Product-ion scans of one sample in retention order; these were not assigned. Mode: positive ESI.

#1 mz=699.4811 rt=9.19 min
| peak | Ion m/z | height |
| ----- | ----- | ----- |
| 1 | 389.252 | 3 |
| 2 | 699.477 | 100 |

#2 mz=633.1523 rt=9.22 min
| peak | Ion m/z | height |
| ----- | ----- | ----- |
| 1 | 73.047 | 3 |
| 2 | 223.063 | 5 |
| 3 | 224.063 | 3 |
| 4 | 225.044 | 4 |
| 5 | 283.048 | 3 |
| 6 | 286.010 | 4 |
| 7 | 287.012 | 4 |
| 8 | 299.063 | 3 |
| 9 | 300.064 | 4 |
| 10 | 301.057 | 4 |
| 11 | 355.071 | 4 |
| 12 | 356.070 | 4 |
| 13 | 357.068 | 12 |
| 14 | 358.070 | 4 |
| 15 | 361.026 | 3 |
| 16 | 373.101 | 3 |
| 17 | 431.091 | 3 |
| 18 | 633.150 | 100 |

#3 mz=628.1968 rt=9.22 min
| peak | Ion m/z | height |
| ----- | ----- | ----- |
| 1 | 73.047 | 10 |
| 2 | 223.064 | 59 |
| 3 | 224.066 | 10 |
| 4 | 225.044 | 22 |
| 5 | 266.998 | 22 |
| 6 | 281.053 | 26 |
| 7 | 282.053 | 10 |
| 8 | 285.012 | 42 |
| 9 | 286.012 | 10 |
| 10 | 299.063 | 62 |
| 11 | 300.062 | 17 |
| 12 | 342.016 | 10 |
| 13 | 355.070 | 100 |
| 14 | 356.071 | 38 |
| 15 | 357.070 | 18 |
| 16 | 359.026 | 29 |
| 17 | 371.101 | 31 |
| 18 | 372.103 | 13 |

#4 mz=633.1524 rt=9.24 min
| peak | Ion m/z | height |
| ----- | ----- | ----- |
| 1 | 73.049 | 3 |
| 2 | 224.073 | 3 |
| 3 | 226.054 | 3 |
| 4 | 227.041 | 4 |
| 5 | 267.003 | 3 |
| 6 | 283.054 | 3 |
| 7 | 287.008 | 4 |
| 8 | 299.061 | 3 |
| 9 | 300.065 | 4 |
| 10 | 301.065 | 5 |
| 11 | 355.074 | 4 |
| 12 | 356.076 | 6 |
| 13 | 357.069 | 8 |
| 14 | 358.073 | 4 |
| 15 | 359.070 | 4 |
| 16 | 633.152 | 100 |

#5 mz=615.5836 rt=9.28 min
| peak | Ion m/z | height |
| ----- | ----- | ----- |
| 1 | 393.976 | 5 |
| 2 | 540.003 | 7 |
| 3 | 615.580 | 100 |

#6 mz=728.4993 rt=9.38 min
| peak | Ion m/z | height |
| ----- | ----- | ----- |
| 1 | 284.811 | 2 |
| 2 | 728.500 | 100 |

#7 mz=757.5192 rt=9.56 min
| peak | Ion m/z | height |
| ----- | ----- | ----- |
| 1 | 757.521 | 100 |

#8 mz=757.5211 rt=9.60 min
| peak | Ion m/z | height |
| ----- | ----- | ----- |
| 1 | 284.817 | 8 |
| 2 | 615.574 | 3 |
| 3 | 616.578 | 3 |
| 4 | 757.522 | 100 |

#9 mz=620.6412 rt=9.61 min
| peak | Ion m/z | height |
| ----- | ----- | ----- |
| 1 | 269.937 | 5 |
| 2 | 289.943 | 7 |
| 3 | 291.942 | 5 |
| 4 | 309.950 | 5 |
| 5 | 331.955 | 11 |
| 6 | 351.963 | 9 |
| 7 | 353.957 | 5 |
| 8 | 393.972 | 21 |
| 9 | 395.966 | 6 |
| 10 | 413.979 | 11 |
| 11 | 415.975 | 13 |
| 12 | 455.989 | 22 |
| 13 | 457.985 | 6 |
| 14 | 475.994 | 25 |
| 15 | 477.990 | 41 |
| 16 | 540.008 | 100 |
| 17 | 541.007 | 10 |
| 18 | 558.019 | 32 |

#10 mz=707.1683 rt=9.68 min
| peak | Ion m/z | height |
| ----- | ----- | ----- |
| 1 | 149.043 | 2 |
| 2 | 223.064 | 3 |
| 3 | 225.049 | 3 |
| 4 | 226.043 | 2 |
| 5 | 284.816 | 3 |
| 6 | 299.073 | 2 |
| 7 | 300.065 | 3 |
| 8 | 301.061 | 3 |
| 9 | 343.016 | 3 |
| 10 | 355.074 | 6 |
| 11 | 356.072 | 5 |
| 12 | 357.069 | 5 |
| 13 | 358.064 | 3 |
| 14 | 359.028 | 2 |
| 15 | 361.030 | 4 |
| 16 | 373.099 | 2 |
| 17 | 429.091 | 2 |
| 18 | 707.170 | 100 |

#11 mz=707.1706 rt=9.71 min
| peak | Ion m/z | height |
| ----- | ----- | ----- |
| 1 | 225.043 | 3 |
| 2 | 284.816 | 2 |
| 3 | 285.010 | 4 |
| 4 | 299.063 | 3 |
| 5 | 300.065 | 4 |
| 6 | 341.016 | 3 |
| 7 | 343.010 | 3 |
| 8 | 355.068 | 7 |
| 9 | 356.075 | 3 |
| 10 | 357.064 | 4 |
| 11 | 358.069 | 2 |
| 12 | 359.032 | 5 |
| 13 | 360.033 | 3 |
| 14 | 361.032 | 4 |
| 15 | 373.103 | 4 |
| 16 | 431.093 | 3 |
| 17 | 432.086 | 2 |
| 18 | 707.170 | 100 |

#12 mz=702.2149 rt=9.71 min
| peak | Ion m/z | height |
| ----- | ----- | ----- |
| 1 | 223.065 | 33 |
| 2 | 224.064 | 12 |
| 3 | 225.043 | 12 |
| 4 | 266.999 | 17 |
| 5 | 281.051 | 22 |
| 6 | 285.009 | 23 |
| 7 | 299.061 | 40 |
| 8 | 300.062 | 13 |
| 9 | 341.019 | 14 |
| 10 | 355.071 | 100 |
| 11 | 356.074 | 40 |
| 12 | 357.070 | 18 |
| 13 | 359.028 | 42 |
| 14 | 360.036 | 11 |
| 15 | 361.025 | 11 |
| 16 | 371.101 | 20 |
| 17 | 429.090 | 19 |
| 18 | 430.090 | 15 |

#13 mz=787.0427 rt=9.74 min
| peak | Ion m/z | height |
| ----- | ----- | ----- |
| 1 | 184.072 | 6 |
| 2 | 284.815 | 19 |
| 3 | 285.820 | 6 |
| 4 | 787.040 | 100 |

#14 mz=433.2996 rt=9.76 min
| peak | Ion m/z | height |
| ----- | ----- | ----- |
| 1 | 164.985 | 57 |
| 2 | 179.001 | 100 |
| 3 | 180.001 | 21 |
| 4 | 180.981 | 42 |
| 5 | 181.981 | 19 |
| 6 | 194.997 | 69 |
| 7 | 195.999 | 20 |
| 8 | 196.976 | 20 |
| 9 | 197.012 | 65 |
| 10 | 198.993 | 36 |
| 11 | 210.992 | 26 |
| 12 | 213.006 | 64 |
| 13 | 214.986 | 52 |
| 14 | 229.003 | 58 |
| 15 | 230.003 | 17 |
| 16 | 232.997 | 19 |
| 17 | 247.013 | 14 |
| 18 | 433.300 | 19 |

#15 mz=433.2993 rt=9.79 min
| peak | Ion m/z | height |
| ----- | ----- | ----- |
| 1 | 164.986 | 60 |
| 2 | 179.002 | 100 |
| 3 | 180.002 | 35 |
| 4 | 180.981 | 51 |
| 5 | 194.997 | 87 |
| 6 | 195.996 | 21 |
| 7 | 196.973 | 33 |
| 8 | 197.012 | 77 |
| 9 | 198.012 | 13 |
| 10 | 198.991 | 34 |
| 11 | 210.991 | 45 |
| 12 | 213.006 | 64 |
| 13 | 214.988 | 51 |
| 14 | 229.003 | 77 |
| 15 | 230.003 | 12 |
| 16 | 249.079 | 15 |
| 17 | 267.089 | 20 |
| 18 | 433.300 | 19 |

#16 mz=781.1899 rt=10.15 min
| peak | Ion m/z | height |
| ----- | ----- | ----- |
| 1 | 223.064 | 6 |
| 2 | 225.054 | 4 |
| 3 | 281.050 | 5 |
| 4 | 299.063 | 6 |
| 5 | 300.063 | 6 |
| 6 | 301.061 | 4 |
| 7 | 341.022 | 3 |
| 8 | 355.069 | 14 |
| 9 | 356.071 | 12 |
| 10 | 357.068 | 14 |
| 11 | 358.069 | 5 |
| 12 | 359.028 | 6 |
| 13 | 360.032 | 5 |
| 14 | 361.030 | 5 |
| 15 | 371.103 | 6 |
| 16 | 373.100 | 5 |
| 17 | 431.085 | 5 |
| 18 | 781.185 | 100 |

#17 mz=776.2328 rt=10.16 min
| peak | Ion m/z | height |
| ----- | ----- | ----- |
| 1 | 223.064 | 35 |
| 2 | 225.043 | 14 |
| 3 | 281.052 | 19 |
| 4 | 282.051 | 8 |
| 5 | 285.010 | 20 |
| 6 | 297.084 | 9 |
| 7 | 299.062 | 34 |
| 8 | 300.065 | 13 |
| 9 | 341.019 | 17 |
| 10 | 355.070 | 100 |
| 11 | 356.070 | 32 |
| 12 | 357.070 | 13 |
| 13 | 359.030 | 32 |
| 14 | 360.029 | 9 |
| 15 | 371.101 | 31 |
| 16 | 429.086 | 21 |
| 17 | 430.090 | 11 |
| 18 | 445.121 | 8 |

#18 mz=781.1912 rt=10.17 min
| peak | Ion m/z | height |
| ----- | ----- | ----- |
| 1 | 223.067 | 7 |
| 2 | 224.064 | 3 |
| 3 | 281.054 | 4 |
| 4 | 285.011 | 4 |
| 5 | 299.063 | 10 |
| 6 | 300.063 | 5 |
| 7 | 301.058 | 4 |
| 8 | 302.056 | 3 |
| 9 | 355.069 | 10 |
| 10 | 356.068 | 13 |
| 11 | 357.068 | 19 |
| 12 | 359.026 | 7 |
| 13 | 360.028 | 4 |
| 14 | 361.025 | 10 |
| 15 | 371.104 | 4 |
| 16 | 373.100 | 4 |
| 17 | 431.083 | 5 |
| 18 | 781.190 | 100 |

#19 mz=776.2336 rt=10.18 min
| peak | Ion m/z | height |
| ----- | ----- | ----- |
| 1 | 149.045 | 11 |
| 2 | 223.063 | 22 |
| 3 | 225.043 | 12 |
| 4 | 266.999 | 12 |
| 5 | 281.054 | 15 |
| 6 | 285.010 | 22 |
| 7 | 297.084 | 12 |
| 8 | 299.061 | 56 |
| 9 | 341.021 | 22 |
| 10 | 355.070 | 100 |
| 11 | 356.071 | 45 |
| 12 | 357.069 | 28 |
| 13 | 359.026 | 32 |
| 14 | 360.028 | 11 |
| 15 | 371.099 | 37 |
| 16 | 372.108 | 16 |
| 17 | 429.092 | 23 |
| 18 | 445.124 | 12 |

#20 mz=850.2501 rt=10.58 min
| peak | Ion m/z | height |
| ----- | ----- | ----- |
| 1 | 223.066 | 22 |
| 2 | 266.999 | 9 |
| 3 | 281.050 | 14 |
| 4 | 285.008 | 18 |
| 5 | 299.064 | 27 |
| 6 | 300.065 | 9 |
| 7 | 341.016 | 15 |
| 8 | 355.071 | 100 |
| 9 | 356.072 | 38 |
| 10 | 357.067 | 21 |
| 11 | 359.029 | 34 |
| 12 | 360.027 | 9 |
| 13 | 371.101 | 37 |
| 14 | 372.101 | 13 |
| 15 | 373.081 | 9 |
| 16 | 429.090 | 28 |
| 17 | 430.091 | 14 |
| 18 | 445.120 | 16 |

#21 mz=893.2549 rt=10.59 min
| peak | Ion m/z | height |
| ----- | ----- | ----- |
| 1 | 149.045 | 13 |
| 2 | 223.062 | 15 |
| 3 | 239.093 | 10 |
| 4 | 281.050 | 21 |
| 5 | 285.011 | 11 |
| 6 | 299.063 | 21 |
| 7 | 300.058 | 7 |
| 8 | 341.020 | 10 |
| 9 | 355.071 | 100 |
| 10 | 356.071 | 36 |
| 11 | 357.067 | 12 |
| 12 | 359.028 | 22 |
| 13 | 361.026 | 8 |
| 14 | 371.101 | 24 |
| 15 | 372.102 | 10 |
| 16 | 429.090 | 19 |
| 17 | 430.090 | 12 |
| 18 | 445.122 | 14 |

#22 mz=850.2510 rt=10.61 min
| peak | Ion m/z | height |
| ----- | ----- | ----- |
| 1 | 149.044 | 8 |
| 2 | 223.064 | 20 |
| 3 | 225.044 | 9 |
| 4 | 281.050 | 11 |
| 5 | 285.012 | 15 |
| 6 | 297.081 | 8 |
| 7 | 299.062 | 28 |
| 8 | 341.018 | 13 |
| 9 | 355.071 | 100 |
| 10 | 356.070 | 26 |
| 11 | 357.070 | 10 |
| 12 | 359.029 | 30 |
| 13 | 360.030 | 8 |
| 14 | 371.102 | 29 |
| 15 | 372.103 | 12 |
| 16 | 429.092 | 21 |
| 17 | 430.091 | 7 |
| 18 | 445.120 | 11 |

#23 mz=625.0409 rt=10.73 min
| peak | Ion m/z | height |
| ----- | ----- | ----- |
| 1 | 477.990 | 5 |
| 2 | 540.007 | 13 |
| 3 | 622.029 | 100 |
| 4 | 623.032 | 17 |

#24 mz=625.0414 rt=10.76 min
| peak | Ion m/z | height |
| ----- | ----- | ----- |
| 1 | 540.007 | 11 |
| 2 | 622.029 | 100 |
| 3 | 623.032 | 18 |

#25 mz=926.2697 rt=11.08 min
| peak | Ion m/z | height |
| ----- | ----- | ----- |
| 1 | 223.063 | 21 |
| 2 | 281.051 | 16 |
| 3 | 285.011 | 16 |
| 4 | 297.084 | 9 |
| 5 | 299.062 | 27 |
| 6 | 341.017 | 17 |
| 7 | 355.070 | 100 |
| 8 | 356.069 | 40 |
| 9 | 357.067 | 23 |
| 10 | 359.030 | 33 |
| 11 | 360.032 | 9 |
| 12 | 371.102 | 38 |
| 13 | 372.101 | 15 |
| 14 | 373.099 | 11 |
| 15 | 429.089 | 36 |
| 16 | 430.090 | 17 |
| 17 | 445.122 | 17 |
| 18 | 923.013 | 11 |

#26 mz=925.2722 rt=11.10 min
| peak | Ion m/z | height |
| ----- | ----- | ----- |
| 1 | 223.064 | 13 |
| 2 | 281.051 | 13 |
| 3 | 285.014 | 18 |
| 4 | 299.062 | 29 |
| 5 | 341.019 | 18 |
| 6 | 355.071 | 100 |
| 7 | 356.071 | 30 |
| 8 | 357.067 | 21 |
| 9 | 359.029 | 27 |
| 10 | 360.029 | 12 |
| 11 | 371.102 | 55 |
| 12 | 372.104 | 13 |
| 13 | 429.089 | 35 |
| 14 | 430.089 | 16 |
| 15 | 431.088 | 12 |
| 16 | 445.121 | 13 |
| 17 | 922.010 | 63 |
| 18 | 923.019 | 19 |

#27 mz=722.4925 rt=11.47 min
| peak | Ion m/z | height |
| ----- | ----- | ----- |
| 1 | 439.201 | 7 |
| 2 | 495.268 | 32 |
| 3 | 496.269 | 10 |
| 4 | 551.330 | 37 |
| 5 | 552.332 | 14 |
| 6 | 607.393 | 34 |
| 7 | 608.393 | 14 |
| 8 | 663.453 | 21 |
| 9 | 664.453 | 12 |
| 10 | 685.437 | 100 |
| 11 | 686.440 | 29 |

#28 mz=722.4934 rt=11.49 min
| peak | Ion m/z | height |
| ----- | ----- | ----- |
| 1 | 439.208 | 4 |
| 2 | 495.269 | 34 |
| 3 | 496.272 | 9 |
| 4 | 551.329 | 37 |
| 5 | 552.330 | 10 |
| 6 | 553.336 | 5 |
| 7 | 607.393 | 25 |
| 8 | 608.396 | 12 |
| 9 | 663.458 | 17 |
| 10 | 664.454 | 7 |
| 11 | 685.437 | 100 |
| 12 | 686.438 | 32 |

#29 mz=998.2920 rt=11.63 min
| peak | Ion m/z | height |
| ----- | ----- | ----- |
| 1 | 149.044 | 13 |
| 2 | 223.065 | 11 |
| 3 | 281.054 | 21 |
| 4 | 285.007 | 10 |
| 5 | 297.077 | 15 |
| 6 | 299.062 | 45 |
| 7 | 355.069 | 100 |
| 8 | 356.067 | 14 |
| 9 | 357.071 | 20 |
| 10 | 359.029 | 29 |
| 11 | 360.030 | 14 |
| 12 | 371.103 | 54 |
| 13 | 372.104 | 23 |
| 14 | 373.104 | 14 |
| 15 | 429.086 | 45 |
| 16 | 431.082 | 10 |
| 17 | 445.120 | 24 |
| 18 | 446.117 | 13 |

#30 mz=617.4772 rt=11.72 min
| peak | Ion m/z | height |
| ----- | ----- | ----- |
| 1 | 331.953 | 6 |
| 2 | 351.962 | 7 |
| 3 | 353.957 | 9 |
| 4 | 391.969 | 9 |
| 5 | 393.974 | 21 |
| 6 | 413.980 | 10 |
| 7 | 415.975 | 12 |
| 8 | 455.984 | 16 |
| 9 | 457.981 | 9 |
| 10 | 475.992 | 13 |
| 11 | 477.988 | 27 |
| 12 | 540.006 | 94 |
| 13 | 541.001 | 8 |
| 14 | 558.017 | 32 |
| 15 | 559.518 | 100 |
| 16 | 560.522 | 41 |
| 17 | 561.529 | 8 |
| 18 | 615.579 | 12 |

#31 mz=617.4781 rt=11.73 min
| peak | Ion m/z | height |
| ----- | ----- | ----- |
| 1 | 270.001 | 5 |
| 2 | 289.947 | 5 |
| 3 | 331.954 | 9 |
| 4 | 349.963 | 5 |
| 5 | 351.960 | 5 |
| 6 | 393.968 | 18 |
| 7 | 413.978 | 5 |
| 8 | 415.972 | 11 |
| 9 | 455.987 | 16 |
| 10 | 457.986 | 5 |
| 11 | 475.996 | 11 |
| 12 | 477.991 | 34 |
| 13 | 540.007 | 68 |
| 14 | 558.017 | 26 |
| 15 | 559.437 | 5 |
| 16 | 559.516 | 100 |
| 17 | 560.520 | 48 |
| 18 | 615.582 | 17 |

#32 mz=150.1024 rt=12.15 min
| peak | Ion m/z | height |
| ----- | ----- | ----- |
| 1 | 98.083 | 41 |
| 2 | 106.068 | 37 |
| 3 | 107.074 | 73 |
| 4 | 109.077 | 33 |
| 5 | 111.091 | 41 |
| 6 | 122.098 | 100 |
| 7 | 125.106 | 77 |
| 8 | 132.067 | 26 |
| 9 | 136.099 | 45 |

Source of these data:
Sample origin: Acinonyx jubatus
MS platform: maXis
Health: healthy
Treatment: diet change to new meat diet
Material: feces
Time: Day 4
Method: C18 positive ESI maXis
Project: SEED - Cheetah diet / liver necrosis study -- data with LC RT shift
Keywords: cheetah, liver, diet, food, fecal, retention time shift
